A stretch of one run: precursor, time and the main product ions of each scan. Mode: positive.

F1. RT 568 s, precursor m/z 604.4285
mz,intensity
604.4197,100
602.4753,6
602.4359,3
588.5087,3
588.2239,4
555.1178,3
516.5322,4
501.3123,5
492.2878,4
371.2437,3
304.2191,4
300.1471,4
266.1801,4
255.0417,4
223.1548,6
209.1566,3
150.1340,4
135.1199,3

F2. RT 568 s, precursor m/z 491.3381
mz,intensity
491.3315,100
489.2977,61
488.8206,41
488.7195,47
488.4247,41
463.2257,40
454.3420,52
452.3758,45
452.2107,42
451.3308,66
450.3124,39
449.3585,50
296.0409,41
281.1023,45
275.8582,41
275.1711,43
247.1013,39
154.1105,38

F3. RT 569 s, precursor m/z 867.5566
mz,intensity
865.5305,8
864.5547,8
625.3745,13
595.2703,12
594.2798,53
593.2761,100
592.2653,47
561.2554,10
534.2597,14
533.2450,48
520.0475,8
483.3222,9
321.1911,8
288.9305,9
243.9328,10
242.9329,9
227.9559,8
226.9504,10

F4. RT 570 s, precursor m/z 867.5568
mz,intensity
867.5474,54
682.2150,9
669.3688,8
625.4067,9
595.2839,8
594.2758,26
593.5071,10
593.2783,100
592.2663,41
561.2591,9
534.2643,13
533.2573,47
530.5534,8
336.4017,7
295.1754,8
233.1540,7
226.9568,8
158.9649,12

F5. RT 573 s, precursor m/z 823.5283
mz,intensity
823.5165,100
821.5615,15
820.5897,11
819.5951,8
790.9010,8
765.6616,9
626.3436,11
625.3464,11
621.4202,9
581.3691,18
483.3446,8
441.3346,12
424.3212,15
423.3244,12
377.1609,8
226.9544,11
145.1093,10
111.1113,8

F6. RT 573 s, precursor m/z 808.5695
mz,intensity
808.5579,90
806.5787,26
806.4791,18
805.5464,24
742.7883,19
425.7519,22
413.3313,18
303.1266,18
281.8569,17
278.1768,18
277.1816,26
270.1300,20
235.1516,17
234.1606,44
233.1547,100
226.9540,17
223.9265,17
111.0085,16

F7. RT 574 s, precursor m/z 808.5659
mz,intensity
805.4906,60
805.4447,57
787.3220,45
766.0021,43
559.2323,43
480.3471,37
435.2861,42
433.2644,39
403.6610,40
399.1433,38
392.2785,41
350.2585,40
320.8629,40
303.2510,44
281.1786,45
278.1818,44
233.1548,100
206.7713,39

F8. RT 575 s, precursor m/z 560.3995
mz,intensity
560.3925,100
558.5754,2
558.3593,2
515.4610,2
477.1169,2
476.2175,3
448.2676,2
334.2014,2
333.1934,2
327.1990,2
310.2094,2
299.1533,3
222.1422,3
220.9318,2
198.0764,2
183.1050,2
171.1138,3
143.0811,2

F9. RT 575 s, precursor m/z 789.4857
mz,intensity
789.4739,100
787.4932,8
786.5261,8
786.4715,7
746.4273,6
702.8812,7
639.7918,7
502.8244,7
491.2910,6
465.3572,8
463.2688,6
432.0169,7
377.1998,7
346.3184,8
277.1887,6
254.8893,6
227.2207,6
133.0872,6

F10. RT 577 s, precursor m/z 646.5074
mz,intensity
646.5057,100
644.4947,10
643.4778,7
643.4324,15
634.4402,8
628.4993,12
611.3589,8
582.2937,7
519.9922,7
512.8419,6
348.2451,7
315.0665,6
282.1995,8
267.1306,7
185.1341,7
184.0984,7
164.0404,6
151.1804,7

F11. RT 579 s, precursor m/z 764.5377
mz,intensity
764.5319,61
762.5400,28
762.4894,28
761.5027,28
719.4923,27
677.9630,32
631.0464,28
535.3209,35
350.3246,33
342.0927,28
341.2098,28
311.3121,26
288.9326,27
234.1588,46
233.1555,100
218.0436,29
181.1615,26
180.1129,28

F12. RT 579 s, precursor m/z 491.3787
mz,intensity
491.3749,100
489.3451,22
488.4191,20
483.8555,17
471.3383,17
450.3307,17
447.3260,21
342.1664,17
325.3910,17
297.1431,16
293.2314,18
288.9259,20
285.8422,16
271.3270,19
244.7590,16
242.2919,28
210.1954,17
181.1936,17

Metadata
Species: Cyanobacteria
Mass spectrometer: maXis
Method: maXis instrument
Data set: Cyanobacterial collection Plate31
